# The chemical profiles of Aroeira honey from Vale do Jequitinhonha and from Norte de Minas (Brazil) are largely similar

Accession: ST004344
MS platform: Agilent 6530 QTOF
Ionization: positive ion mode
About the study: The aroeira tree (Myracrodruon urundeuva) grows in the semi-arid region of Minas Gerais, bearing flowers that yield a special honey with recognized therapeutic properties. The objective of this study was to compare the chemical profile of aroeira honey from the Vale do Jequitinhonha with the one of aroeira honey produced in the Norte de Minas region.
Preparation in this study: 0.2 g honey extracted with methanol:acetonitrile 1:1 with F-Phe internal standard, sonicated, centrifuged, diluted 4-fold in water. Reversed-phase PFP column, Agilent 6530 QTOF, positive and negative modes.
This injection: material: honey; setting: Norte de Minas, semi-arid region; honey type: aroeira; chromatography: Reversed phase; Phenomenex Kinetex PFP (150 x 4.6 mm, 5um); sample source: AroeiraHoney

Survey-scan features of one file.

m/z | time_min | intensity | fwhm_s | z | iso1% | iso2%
959.961 | 8.74 | 1.1e3 | 9 | - | - | -
221.118 | 8.74 | 9.6e2 | 5 | - | - | -
211.086 | 8.75 | 2.4e3 | 3 | - | - | -
113.963 | 8.75 | 2.3e3 | 29 | - | - | -
325.271 | 8.75 | 1.7e3 | 13 | - | - | -
271.109 | 8.75 | 1.7e3 | 4 | - | - | -
158.061 | 8.75 | 1.3e3 | 12 | - | - | -
133.065 | 8.75 | 1.3e3 | 13 | - | - | -
153.136 | 8.75 | 1.2e3 | 6 | - | - | -
365.172 | 8.75 | 1.1e3 | 5 | - | - | -
299.159 | 8.75 | 1.1e3 | 4 | - | - | -
123.099 | 8.76 | 1.6e3 | 6 | - | - | -
263.140 | 8.76 | 1.3e3 | 4 | - | - | -
255.270 | 8.76 | 9.8e2 | 7 | - | - | -
114.092 | 8.78 | 2.7e3 | 14 | - | - | -
313.178 | 8.78 | 1.6e3 | 14 | - | - | -
155.154 | 8.78 | 3.3e3 | 10 | - | - | -
499.143 | 8.78 | 2.9e3 | 4 | - | - | -
376.100 | 8.78 | 1.1e3 | 9 | - | - | -
349.099 | 8.79 | 9.7e2 | 8 | - | - | -
345.039 | 8.80 | 1.1e3 | 7 | - | - | -
347.123 | 8.81 | 2.4e3 | 51 | - | - | -
127.039 | 8.81 | 1.3e3 | 11 | - | - | -
107.073 | 8.82 | 3.2e3 | 44 | - | - | -
265.025 | 8.82 | 1.4e3 | 7 | - | - | -
135.081 | 8.82 | 1.1e3 | 15 | - | - | -
209.114 | 8.83 | 2.7e3 | 5 | - | - | -
243.092 | 8.83 | 2.3e3 | 5 | - | - | -
169.121 | 8.83 | 1.4e3 | 5 | - | - | -
211.148 | 8.83 | 1.3e3 | 4 | - | - | -
144.103 | 8.83 | 1.2e3 | 8 | - | - | -
465.185 | 8.83 | 1.1e3 | 4 | - | - | -
376.195 | 8.83 | 1.1e3 | 6 | - | - | -
123.116 | 8.84 | 2.3e3 | 5 | - | - | -
151.111 | 8.84 | 1.7e3 | 4 | - | - | -
271.086 | 8.84 | 1.0e3 | 4 | - | - | -
109.102 | 8.84 | 2.0e3 | 5 | - | - | -
116.071 | 8.84 | 9.8e2 | 4 | - | - | -
943.991 | 8.85 | 2.3e3 | 13 | 1 | 28 | -
253.029 | 8.85 | 2.3e3 | 6 | - | - | -
360.106 | 8.85 | 1.2e3 | 7 | - | - | -
407.139 | 8.85 | 1.1e3 | 5 | - | - | -
210.983 | 8.85 | 1.1e3 | 2 | - | - | -
287.105 | 8.85 | 1.1e3 | 4 | - | - | -
273.117 | 8.85 | 1.1e3 | 10 | - | - | -
194.120 | 8.85 | 1.0e3 | 12 | - | - | -
313.125 | 8.86 | 1.3e3 | 5 | - | - | -
107.049 | 8.86 | 1.3e3 | 6 | - | - | -
136.050 | 8.86 | 1.2e3 | 7 | - | - | -
384.195 | 8.86 | 1.1e3 | 5 | - | - | -
162.112 | 8.86 | 1.0e3 | 11 | - | - | -
393.298 | 8.87 | 4.3e3 | 18 | 1 | 33 | -
159.042 | 8.87 | 4.0e3 | 5 | - | - | -
567.117 | 8.87 | 3.8e3 | 4 | 1 | 35 | -
264.980 | 8.87 | 3.7e3 | 6 | 1 | 23 | -
300.979 | 8.87 | 2.9e3 | 5 | - | - | -
403.071 | 8.87 | 2.7e3 | 4 | - | - | -
401.033 | 8.87 | 2.5e3 | 4 | - | - | -
431.068 | 8.87 | 2.5e3 | 5 | - | - | -
369.084 | 8.87 | 2.0e3 | 4 | - | - | -
449.076 | 8.87 | 1.9e3 | 4 | - | - | -
223.001 | 8.87 | 1.9e3 | 6 | - | - | -
210.960 | 8.87 | 1.7e3 | 4 | - | - | -
441.299 | 8.87 | 1.7e3 | 11 | - | - | -
241.095 | 8.87 | 1.4e3 | 5 | - | - | -
307.153 | 8.87 | 1.4e3 | 9 | - | - | -
303.010 | 8.87 | 1.3e3 | 5 | - | - | -
275.125 | 8.87 | 1.2e3 | 5 | - | - | -
538.139 | 8.87 | 1.2e3 | 3 | - | - | -
148.038 | 8.87 | 1.1e3 | 3 | - | - | -
224.999 | 8.87 | 1.1e3 | 7 | - | - | -
143.046 | 8.87 | 1.1e3 | 4 | - | - | -
373.183 | 8.88 | 3.9e3 | 3 | 1 | 18 | -
254.952 | 8.88 | 2.8e3 | 6 | - | - | -
208.990 | 8.88 | 2.8e3 | 5 | - | - | -
425.054 | 8.88 | 2.6e3 | 5 | 1 | 27 | -
225.034 | 8.88 | 2.5e3 | 5 | - | - | -
607.111 | 8.88 | 2.4e3 | 3 | - | - | -
156.033 | 8.88 | 2.3e3 | 3 | - | - | -
455.154 | 8.88 | 2.1e3 | 5 | - | - | -
369.080 | 8.88 | 1.9e3 | 6 | - | - | -
321.092 | 8.88 | 1.6e3 | 3 | - | - | -
147.983 | 8.88 | 1.5e3 | 4 | - | - | -
401.078 | 8.88 | 1.5e3 | 4 | - | - | -
629.090 | 8.88 | 1.4e3 | 4 | - | - | -
123.045 | 8.88 | 1.2e3 | 8 | - | - | -
623.075 | 8.88 | 1.2e3 | 3 | - | - | -
583.135 | 8.88 | 1.1e3 | 4 | - | - | -
827.118 | 8.88 | 1.1e3 | 2 | - | - | -
299.160 | 8.88 | 1.1e3 | 7 | - | - | -
108.057 | 8.88 | 1.0e3 | 9 | - | - | -
236.984 | 8.89 | 3.5e3 | 5 | - | - | -
135.044 | 8.89 | 3.2e3 | 7 | - | - | -
118.980 | 8.89 | 2.4e3 | 5 | - | - | -
238.978 | 8.89 | 2.3e3 | 8 | - | - | -
193.016 | 8.89 | 1.7e3 | 4 | - | - | -
162.041 | 8.89 | 1.6e3 | 3 | - | - | -
207.032 | 8.89 | 1.5e3 | 10 | - | - | -
240.976 | 8.89 | 1.1e3 | 5 | - | - | -
148.990 | 8.89 | 1.0e3 | 5 | - | - | -
245.074 | 8.89 | 1.0e3 | 5 | - | - | -
499.143 | 8.89 | 4.2e3 | 5 | 1 | 21 | -
188.040 | 8.89 | 1.9e3 | 5 | - | - | -
189.040 | 8.89 | 1.5e3 | 4 | - | - | -
535.236 | 8.89 | 1.5e3 | 4 | - | - | -
389.170 | 8.89 | 1.1e3 | 6 | - | - | -
143.073 | 8.90 | 1.7e3 | 4 | - | - | -
195.095 | 8.90 | 1.1e3 | 4 | - | - | -
285.124 | 8.91 | 3.8e3 | 4 | 1 | 31 | -
513.156 | 8.91 | 1.5e3 | 5 | - | - | -
341.265 | 8.91 | 1.3e3 | 12 | - | - | -
194.116 | 8.91 | 1.0e3 | 5 | - | - | -
117.064 | 8.92 | 2.4e3 | 6 | - | - | -
170.071 | 8.92 | 1.8e3 | 4 | - | - | -
115.054 | 8.92 | 1.7e3 | 4 | - | - | -
305.152 | 8.92 | 1.7e3 | 12 | - | - | -
287.108 | 8.92 | 1.4e3 | 4 | - | - | -
204.981 | 8.92 | 1.1e3 | 5 | - | - | -
120.954 | 8.92 | 1.0e3 | 16 | - | - | -
138.102 | 8.92 | 9.6e2 | 6 | - | - | -
267.121 | 8.93 | 3.2e3 | 3 | 1 | 22 | -
175.121 | 8.93 | 1.4e3 | 6 | - | - | -
265.022 | 8.94 | 1.3e3 | 5 | - | - | -
343.132 | 8.94 | 1.3e3 | 7 | - | - | -
329.165 | 8.94 | 1.9e3 | 4 | - | - | -
273.182 | 8.94 | 9.7e2 | 4 | - | - | -
299.103 | 8.95 | 3.0e3 | 5 | - | - | -
118.919 | 8.95 | 2.9e3 | 17 | - | - | -
102.007 | 8.95 | 1.1e3 | 5 | - | - | -
151.075 | 8.96 | 1.9e3 | 6 | - | - | -
133.066 | 8.96 | 1.4e3 | 5 | - | - | -
123.081 | 8.96 | 1.2e3 | 4 | - | - | -
327.202 | 8.97 | 3.1e3 | 5 | - | - | -
351.135 | 8.97 | 1.8e3 | 5 | - | - | -
281.099 | 8.97 | 1.6e3 | 3 | - | - | -
138.965 | 8.97 | 1.4e3 | 4 | - | - | -
104.051 | 8.97 | 1.2e3 | 6 | - | - | -
103.055 | 8.97 | 1.1e3 | 9 | - | - | -
384.158 | 8.98 | 1.9e3 | 9 | - | - | -
130.191 | 8.98 | 1.5e3 | 4 | - | - | -
123.098 | 8.98 | 1.3e3 | 12 | - | - | -
223.064 | 8.98 | 1.2e3 | 7 | - | - | -
118.066 | 8.99 | 2.7e3 | 5 | - | - | -
128.050 | 8.99 | 1.8e3 | 5 | - | - | -
264.124 | 8.99 | 1.3e3 | 6 | - | - | -
149.057 | 8.99 | 1.3e3 | 15 | - | - | -
152.903 | 8.99 | 9.8e2 | 16 | - | - | -
117.058 | 9.00 | 2.3e3 | 6 | - | - | -
147.095 | 9.00 | 1.9e3 | 5 | - | - | -
218.118 | 9.00 | 1.6e3 | 8 | - | - | -
107.084 | 9.00 | 3.1e3 | 5 | - | - | -
461.242 | 9.00 | 2.0e3 | 3 | - | - | -
303.107 | 9.00 | 1.8e3 | 4 | - | - | -
200.164 | 9.00 | 1.3e3 | 8 | - | - | -
325.073 | 9.00 | 1.3e3 | 4 | - | - | -
384.154 | 9.00 | 1.3e3 | 7 | - | - | -
143.000 | 9.00 | 1.0e3 | 6 | - | - | -
451.214 | 9.01 | 3.1e3 | 3 | 1 | 19 | 36
435.235 | 9.01 | 2.8e3 | 3 | 1 | 45 | 46
257.125 | 9.01 | 2.7e3 | 5 | 1 | 27 | -
209.085 | 9.01 | 1.7e3 | 4 | - | - | -
127.007 | 9.01 | 1.5e3 | 4 | - | - | -
261.039 | 9.01 | 1.3e3 | 4 | - | - | -
253.049 | 9.01 | 1.2e3 | 5 | - | - | -
271.065 | 9.01 | 1.1e3 | 4 | - | - | -
409.156 | 9.01 | 1.0e3 | 6 | - | - | -
195.157 | 9.02 | 3.2e3 | 4 | - | - | -
239.126 | 9.02 | 2.9e3 | 5 | - | - | -
105.071 | 9.02 | 1.9e3 | 8 | - | - | -
111.080 | 9.02 | 1.3e3 | 6 | - | - | -
317.117 | 9.02 | 9.9e2 | 10 | - | - | -
243.023 | 9.02 | 9.6e2 | 5 | - | - | -
261.111 | 9.03 | 3.2e3 | 3 | - | - | -
179.072 | 9.03 | 1.1e3 | 8 | - | - | -
179.105 | 9.03 | 9.7e2 | 4 | - | - | -
333.145 | 9.04 | 4.3e3 | 5 | 1 | 32 | -
133.100 | 9.04 | 1.4e3 | 5 | - | - | -
281.135 | 9.04 | 1.1e3 | 4 | - | - | -
225.110 | 9.05 | 1.9e3 | 7 | - | - | -
245.136 | 9.05 | 3.0e3 | 9 | - | - | -
363.164 | 9.05 | 2.9e3 | 5 | 1 | 23 | -
375.157 | 9.05 | 1.1e3 | 4 | - | - | -
299.103 | 9.06 | 2.6e3 | 4 | - | - | -
347.089 | 9.06 | 1.3e3 | 6 | - | - | -
281.140 | 9.06 | 1.2e3 | 6 | - | - | -
263.140 | 9.06 | 1.2e3 | 6 | - | - | -
349.098 | 9.06 | 1.0e3 | 9 | - | - | -
349.181 | 9.07 | 1.9e3 | 8 | - | - | -
109.029 | 9.07 | 1.6e3 | 9 | - | - | -
285.159 | 9.07 | 1.2e3 | 3 | - | - | -
305.159 | 9.07 | 1.2e3 | 7 | - | - | -
118.917 | 9.08 | 2.2e3 | 6 | - | - | -
477.825 | 9.08 | 1.1e3 | 9 | - | - | -
335.099 | 9.08 | 9.7e2 | 7 | - | - | -
353.303 | 9.09 | 1.6e3 | 50 | - | - | -
329.113 | 9.09 | 1.2e3 | 7 | - | - | -
195.091 | 9.09 | 1.1e3 | 5 | - | - | -
284.107 | 9.10 | 1.6e3 | 4 | - | - | -
276.160 | 9.10 | 1.5e3 | 4 | - | - | -
167.107 | 9.10 | 1.4e3 | 5 | - | - | -
